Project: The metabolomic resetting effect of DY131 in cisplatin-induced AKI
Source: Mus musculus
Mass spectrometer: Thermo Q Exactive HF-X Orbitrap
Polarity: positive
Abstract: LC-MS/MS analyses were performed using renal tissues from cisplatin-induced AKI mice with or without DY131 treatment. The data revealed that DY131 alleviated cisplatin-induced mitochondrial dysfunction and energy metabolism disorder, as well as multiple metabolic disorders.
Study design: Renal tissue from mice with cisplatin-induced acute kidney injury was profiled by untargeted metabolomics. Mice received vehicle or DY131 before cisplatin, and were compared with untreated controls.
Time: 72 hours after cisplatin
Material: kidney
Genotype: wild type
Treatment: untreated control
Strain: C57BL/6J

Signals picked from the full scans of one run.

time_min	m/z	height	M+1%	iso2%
4.78	589.2	3.1e5	-	-
4.79	173.1	2.7e5	-	-
4.81	243.2	1.3e5	-	-
4.84	88.1	1.5e5	-	-
4.94	199.0	2.9e5	-	-
4.94	306.1	2.2e5	-	-
4.96	128.1	2.3e5	-	-
4.97	83.1	1.1e5	-	-
4.97	85.1	7.0e4	-	-
4.97	72.1	5.3e4	-	-
4.99	89.0	1.8e5	-	-
4.99	189.1	1.8e5	-	-
4.99	271.1	1.4e5	-	-
4.99	255.1	1.0e5	-	-
5.01	210.1	1.2e5	-	-
5.01	293.1	4.2e4	-	-
5.01	279.1	3.2e4	-	-
5.02	207.1	6.7e4	-	-
5.02	288.2	5.1e4	-	-
5.04	117.1	2.6e5	-	-
5.04	185.0	1.2e5	-	-
5.04	177.1	8.2e4	-	-
5.05	339.0	9.6e4	-	-
5.05	323.0	8.2e4	-	-
5.05	195.0	8.0e4	-	-
5.05	124.1	6.8e4	-	-
5.05	239.1	4.6e4	-	-
5.05	229.1	2.5e4	-	-
5.07	291.1	3.4e5	-	-
5.07	268.1	3.1e5	-	-
5.07	307.0	2.9e5	-	-
5.07	159.0	1.6e5	-	-
5.07	175.0	9.1e4	-	-
5.07	298.1	6.6e4	-	-
5.07	256.3	6.3e4	-	-
5.07	180.0	5.3e4	-	-
5.07	341.2	4.3e4	-	-
5.07	81.1	2.1e4	-	-
5.08	241.0	1.2e5	-	-
5.08	201.0	9.3e4	-	-
5.08	142.1	5.5e4	-	-
5.10	100.1	3.4e5	-	-
5.10	131.1	8.2e4	-	-
5.10	297.0	2.9e4	-	-
5.11	231.1	2.4e5	16	-
5.11	212.1	9.9e4	-	-
5.11	115.1	5.3e4	-	-
5.13	176.0	9.4e4	-	-
5.13	125.1	7.3e4	-	-
5.13	245.1	4.4e4	-	-
5.14	160.0	2.6e5	-	-
5.14	370.1	1.6e5	-	-
5.14	215.1	1.2e5	-	-
5.14	285.1	6.0e4	-	-
5.14	289.1	5.9e4	-	-
5.14	310.1	3.2e4	-	-
5.14	74.1	2.1e4	-	-
5.16	216.1	1.3e5	-	-
5.16	322.1	1.2e5	-	-
5.16	97.1	8.4e4	-	-
5.16	354.1	6.6e4	-	-
5.16	170.1	4.6e4	-	-
5.16	213.1	4.4e4	-	-
5.16	375.1	3.8e4	-	-
5.16	302.1	3.7e4	-	-
5.16	430.2	3.7e4	-	-
5.16	149.1	2.7e4	-	-
5.18	202.1	3.5e5	-	-
5.18	281.1	3.3e5	-	-
5.18	403.1	2.8e5	-	-
5.18	265.1	1.7e5	-	-
5.18	293.1	1.7e5	-	-
5.18	221.0	1.5e5	-	-
5.18	466.1	1.4e5	-	-
5.18	439.1	1.4e5	-	-
5.18	95.1	4.9e4	-	-
5.18	172.1	3.3e4	-	-
5.19	101.1	1.4e5	-	-
5.19	240.1	8.9e4	-	-
5.19	286.1	8.3e4	-	-
5.19	129.1	7.7e4	-	-
5.19	238.1	7.1e4	-	-
5.21	83.1	1.4e5	-	-
5.21	153.1	1.4e5	-	-
5.21	325.1	7.1e4	-	-
5.22	320.1	1.7e5	-	-
5.22	279.0	1.7e5	-	-
5.22	304.1	1.3e5	-	-
5.22	263.1	1.1e5	-	-
5.24	274.1	7.4e4	-	-
5.24	237.2	7.1e4	-	-
5.24	241.2	5.0e4	-	-
5.25	116.1	3.1e5	-	-
5.25	171.1	2.0e5	-	-
5.27	332.5	1.1e5	-	-
5.28	813.6	3.6e5	-	-
5.28	1001.1	3.6e5	-	-
5.28	330.0	2.3e5	-	-
5.28	398.0	1.1e5	-	-
5.30	270.0	2.8e5	-	-
5.30	378.0	2.4e5	-	-
5.30	938.6	1.6e5	-	-
5.30	230.0	1.4e5	-	-
5.30	457.5	1.0e5	-	-
5.30	94.1	8.3e4	-	-
5.31	160.1	3.1e5	-	-
5.31	154.0	3.0e5	-	-
5.33	214.1	2.0e5	-	-
5.33	225.1	9.6e4	-	-
5.34	428.2	3.7e5	-	-
5.34	106.1	3.6e5	-	-
5.34	122.1	3.0e5	-	-
5.34	103.1	1.4e5	-	-
5.34	388.0	9.8e4	-	-
5.34	387.5	8.2e4	-	-
5.34	198.1	4.1e4	-	-
5.36	112.1	3.1e5	-	-
5.36	387.0	2.1e5	-	-
5.36	395.5	1.2e5	-	-
5.36	304.1	7.1e4	-	-
5.36	274.1	6.8e4	-	-
5.36	523.0	5.6e4	-	-
5.37	259.2	1.4e5	-	-
5.37	303.1	4.8e4	-	-
5.37	288.2	4.2e4	-	-
5.39	219.0	3.5e5	-	-
5.39	159.1	2.5e5	-	-
5.39	209.1	2.3e5	-	-
5.39	383.1	2.1e5	-	-
5.39	318.2	1.9e5	-	-
5.39	469.0	1.4e5	-	-
5.39	161.1	1.2e5	-	-
5.39	200.1	1.0e5	-	-
5.39	125.1	7.4e4	-	-
5.39	284.1	5.4e4	-	-
5.39	117.1	4.8e4	-	-
5.40	344.0	3.6e5	-	-
5.40	111.1	3.4e5	-	-
5.40	188.1	2.5e5	-	-
5.40	213.1	2.4e5	-	-
5.40	279.0	2.1e5	-	-
5.40	243.1	2.0e5	-	-
5.40	320.1	1.7e5	-	-
5.40	155.1	1.4e5	-	-
5.40	309.1	1.4e5	-	-
5.40	242.1	1.2e5	-	-
5.40	195.1	1.1e5	-	-
5.40	189.1	8.2e4	-	-
5.40	328.1	6.9e4	-	-
5.40	109.1	6.2e4	-	-
5.40	255.0	6.1e4	-	-
5.40	332.0	2.8e4	-	-
5.42	391.1	1.2e5	-	-
5.42	344.2	8.2e4	-	-
5.42	359.1	7.5e4	-	-
5.42	115.1	6.4e4	-	-
5.42	291.1	4.2e4	-	-
5.42	172.1	4.0e4	-	-
5.43	147.0	3.4e5	-	-
5.43	91.1	3.3e5	-	-
5.43	293.2	1.4e5	-	-
5.43	261.1	9.8e4	-	-
5.43	407.1	6.1e4	-	-
5.45	145.0	2.8e5	-	-
5.45	203.3	2.1e5	-	-
5.45	223.0	8.9e4	-	-
5.45	194.2	4.7e4	-	-
5.48	288.3	5.7e4	-	-
5.50	186.1	2.8e5	-	-
5.50	277.1	2.4e5	-	-
5.50	96.0	2.3e5	-	-
5.50	128.1	2.2e5	-	-
5.50	155.1	1.6e5	-	-
5.50	75.1	8.5e4	-	-
5.50	170.1	8.1e4	-	-
5.50	430.2	7.5e4	-	-
5.50	299.1	7.2e4	-	-
5.50	361.1	6.6e4	-	-
5.50	202.1	6.3e4	-	-
5.50	149.1	3.2e4	-	-
5.50	74.1	3.1e4	-	-
5.51	315.0	2.6e5	-	-
5.51	208.2	2.0e5	-	-
5.51	146.0	8.5e4	-	-
5.51	174.1	7.0e4	-	-
5.51	285.1	5.4e4	-	-
5.53	157.1	2.6e5	-	-
5.53	339.1	1.4e5	-	-
5.56	156.0	3.6e5	-	-
5.56	290.0	3.4e5	-	-
5.56	140.1	1.4e5	-	-
5.56	279.0	1.0e5	-	-
5.56	190.0	7.8e4	-	-
5.59	182.9	2.8e5	-	-
5.59	280.9	2.2e5	-	-
5.59	184.9	1.4e5	-	-
5.60	392.9	3.5e5	-	-
5.60	294.9	3.0e5	-	-
5.60	318.9	2.3e5	-	-
5.60	488.8	1.7e5	-	-
